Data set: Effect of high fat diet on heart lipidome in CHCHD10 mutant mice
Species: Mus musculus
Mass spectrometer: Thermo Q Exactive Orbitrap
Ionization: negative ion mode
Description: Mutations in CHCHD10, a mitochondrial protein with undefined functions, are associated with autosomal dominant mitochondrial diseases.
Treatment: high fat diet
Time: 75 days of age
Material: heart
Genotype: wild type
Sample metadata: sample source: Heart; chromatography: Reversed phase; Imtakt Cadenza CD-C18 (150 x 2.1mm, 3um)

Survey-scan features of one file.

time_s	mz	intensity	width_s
1319	695.5957	2.8e6	10
1319	856.6904	1.1e6	8
1319	668.5771	8.0e5	11
1321	637.5904	2.5e6	7
1321	654.5801	2.0e6	10
1326	1009.7501	1.2e6	10
1327	1028.7708	5.4e5	8
1329	709.6106	1.7e7	8
1329	682.5921	5.8e6	8
1331	692.6205	1.9e7	11
1334	666.6051	2.6e7	8
1334	683.5950	1.4e7	11
1334	656.5764	4.5e6	8
1336	1543.9653	5.7e6	9
1336	1565.9505	9.9e5	9
1344	1445.9502	2.2e6	11
1344	1470.9535	1.1e6	9
1346	1517.9457	1.7e6	9
1347	1495.9648	2.9e7	11
1350	697.6102	2.4e6	7
1351	680.6201	8.9e6	7
1351	1521.9781	4.4e6	12
1351	1545.9786	3.8e6	8
1352	1471.9630	7.8e6	10
1352	1395.9330	9.2e5	8
1354	1421.9499	3.4e6	10
1354	779.5988	5.5e5	8
1355	1469.9460	1.8e6	13
1357	1447.9646	8.8e7	10
1357	723.4791	7.9e5	9
1360	1473.9784	2.1e7	11
1361	1497.9780	2.3e7	9
1364	694.6355	1.7e7	7
1364	1523.9931	6.0e6	11
1365	711.6257	2.1e6	7
1365	1548.9971	1.4e6	11
1365	684.6070	5.8e5	7
1367	1397.9490	8.0e5	9
1371	1449.9799	7.1e7	11
1371	1423.9655	3.9e6	12
1371	692.9975	1.4e6	316
1371	692.0015	6.8e5	317
1372	1475.9937	2.5e7	12
1374	1500.9969	9.1e6	12
1375	1526.0077	3.7e6	12
1375	708.6515	5.6e5	7
1376	693.9983	6.5e5	316
1378	1463.9961	6.4e5	11
1379	691.0021	5.5e5	317
1383	1451.9948	3.5e7	13
1383	1478.0088	1.9e7	11
1383	1425.9813	4.4e6	11
1383	1399.9644	5.8e5	14
1385	1504.0219	3.8e6	11
1385	1529.0256	8.9e5	20
1393	1455.0144	9.2e6	12
1393	1427.9971	4.4e6	12
1393	1401.9811	1.2e6	11
1394	1481.0290	5.0e6	11
1394	1506.0358	1.2e6	21
1402	1403.9970	2.1e6	10
1404	1430.0089	2.0e6	21
1404	1457.0273	2.0e6	21
1404	1483.0422	9.9e5	21
1416	325.1845	9.2e5	164
1416	339.2001	6.8e5	167
1417	311.1690	9.4e5	165
1645	588.8993	1.4e6	7
1645	520.9114	1.3e6	7
1645	656.8871	8.2e5	7
1645	724.8749	6.5e5	7
1646	452.9240	9.7e5	9
1646	316.9486	8.9e5	10
1646	384.9363	7.6e5	10
1646	248.9610	6.9e5	10
1646	604.8734	5.4e5	7
